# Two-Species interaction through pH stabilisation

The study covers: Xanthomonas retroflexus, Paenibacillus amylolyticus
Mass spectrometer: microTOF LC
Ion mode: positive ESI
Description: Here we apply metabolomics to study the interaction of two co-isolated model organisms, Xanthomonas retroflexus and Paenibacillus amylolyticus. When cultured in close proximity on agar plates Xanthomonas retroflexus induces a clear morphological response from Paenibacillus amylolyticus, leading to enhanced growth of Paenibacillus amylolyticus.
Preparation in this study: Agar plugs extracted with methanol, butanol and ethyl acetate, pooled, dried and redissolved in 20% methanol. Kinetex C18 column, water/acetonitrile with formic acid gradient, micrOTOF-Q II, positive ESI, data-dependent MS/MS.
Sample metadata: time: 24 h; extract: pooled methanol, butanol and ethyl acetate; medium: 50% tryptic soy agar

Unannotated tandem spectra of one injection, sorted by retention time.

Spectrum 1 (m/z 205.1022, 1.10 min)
91.0533 15
115.0559 55
116.0594 9
117.0595 35
118.0663 100
119.0687 10
130.0663 21
132.0821 29
142.0666 32
143.0737 60
144.0813 47
146.0620 49
159.0923 12
170.0614 22

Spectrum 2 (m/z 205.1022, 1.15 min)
91.0533 12
115.0557 53
116.0567 9
117.0589 31
118.0663 100
130.0652 26
132.0808 26
142.0672 32
143.0724 71
144.0803 33
146.0616 49
159.0922 9
170.0616 19
188.0726 7

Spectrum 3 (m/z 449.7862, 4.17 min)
112.0877 8
120.0814 8
155.0856 8
169.1110 17
183.1526 10
197.1056 27
214.1332 27
217.1369 10
231.1721 8
311.1823 12
413.2306 26
430.2565 100
431.2610 28
441.2226 13

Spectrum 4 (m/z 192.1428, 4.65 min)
91.0532 98
92.0560 8
109.0654 5
118.0676 15
119.0501 100
120.0556 7
192.1400 9

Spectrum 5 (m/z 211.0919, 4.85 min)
115.0553 14
140.0522 13
167.0626 29
168.0706 9
169.0773 66
170.0812 8
185.0703 5
192.0710 12
193.0774 100
194.0823 11

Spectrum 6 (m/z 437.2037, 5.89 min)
135.1196 4
149.1317 7
266.2529 10
297.2449 100
298.2499 18

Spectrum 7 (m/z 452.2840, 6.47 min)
280.2650 12
311.2602 100
312.2633 18

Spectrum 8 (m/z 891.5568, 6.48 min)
216.0638 7
268.2660 5
280.2656 6
299.2597 85
300.2632 15
311.2596 100
312.2625 17
379.2248 6
391.2269 5
422.2678 13
434.2661 11
440.2774 25
452.2766 26
453.2793 6

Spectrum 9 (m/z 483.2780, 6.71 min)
299.2608 16
311.2606 100
312.2618 27
325.2833 5
461.1940 5

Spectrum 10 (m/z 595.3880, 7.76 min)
229.1418 5
299.2570 4
453.3593 29
454.3615 8
595.3831 100

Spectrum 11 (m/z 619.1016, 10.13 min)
223.0678 8
225.0522 7
269.9316 8
311.9561 7
361.0235 8
393.9704 19
413.9736 10
415.9732 14
475.9905 15
477.9872 19
540.0045 56
558.0117 17
619.0945 100

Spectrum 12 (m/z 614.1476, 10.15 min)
207.0342 13
223.0655 48
225.0467 33
226.0450 12
267.0009 34
285.0108 59
286.0114 17
287.0117 16
299.0613 34
355.0700 100
356.0718 35
357.0695 30
359.0315 36
360.0302 12

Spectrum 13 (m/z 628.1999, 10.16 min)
223.0651 42
224.0650 10
225.0451 25
266.9997 18
281.0528 19
285.0106 37
286.0114 10
299.0630 44
300.0632 14
341.0194 10
355.0698 100
356.0704 34
357.0687 19
359.0283 21

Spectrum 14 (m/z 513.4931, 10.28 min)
257.2484 100
258.2542 14
369.2083 5
511.3435 13

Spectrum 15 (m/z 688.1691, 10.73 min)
167.0573 22
223.0664 50
225.0445 51
267.0019 27
281.0535 25
285.0117 57
299.0629 47
341.0189 33
355.0687 100
356.0713 30
357.0680 26
359.0294 87
360.0283 39
549.4875 35

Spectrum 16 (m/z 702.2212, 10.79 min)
223.0642 41
225.0475 24
281.0532 17
285.0115 24
299.0618 38
341.0190 12
355.0680 100
356.0699 31
357.0665 20
359.0292 35
360.0291 13
429.0867 13
563.5011 31
564.5015 12

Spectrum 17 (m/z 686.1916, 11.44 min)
223.0657 53
224.0656 9
225.0444 37
226.0460 9
267.0021 11
281.0532 30
285.0110 22
299.0627 68
300.0650 22
355.0692 100
356.0713 27
357.0696 16
359.0287 13
429.0880 14

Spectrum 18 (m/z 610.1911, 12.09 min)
149.0474 17
221.0846 28
239.0950 51
267.0002 18
281.0529 19
285.0101 47
299.0631 45
300.0641 23
355.0701 100
356.0686 45
357.0692 30
400.9846 22
415.0372 15
418.9915 22

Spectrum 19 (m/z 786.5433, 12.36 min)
122.0945 4
123.0926 17
124.0881 100
125.0896 9
439.2048 13
495.2655 31
496.2682 10
551.3262 33
552.3314 13
607.3929 29
608.3957 8
663.4603 7

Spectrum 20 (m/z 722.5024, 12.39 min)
383.1420 10
439.2028 26
440.2037 7
495.2663 67
496.2686 18
551.3256 100
552.3276 26
553.3344 6
607.3884 53
608.3918 23
663.4503 13
664.4670 6
685.4333 41
686.4411 7
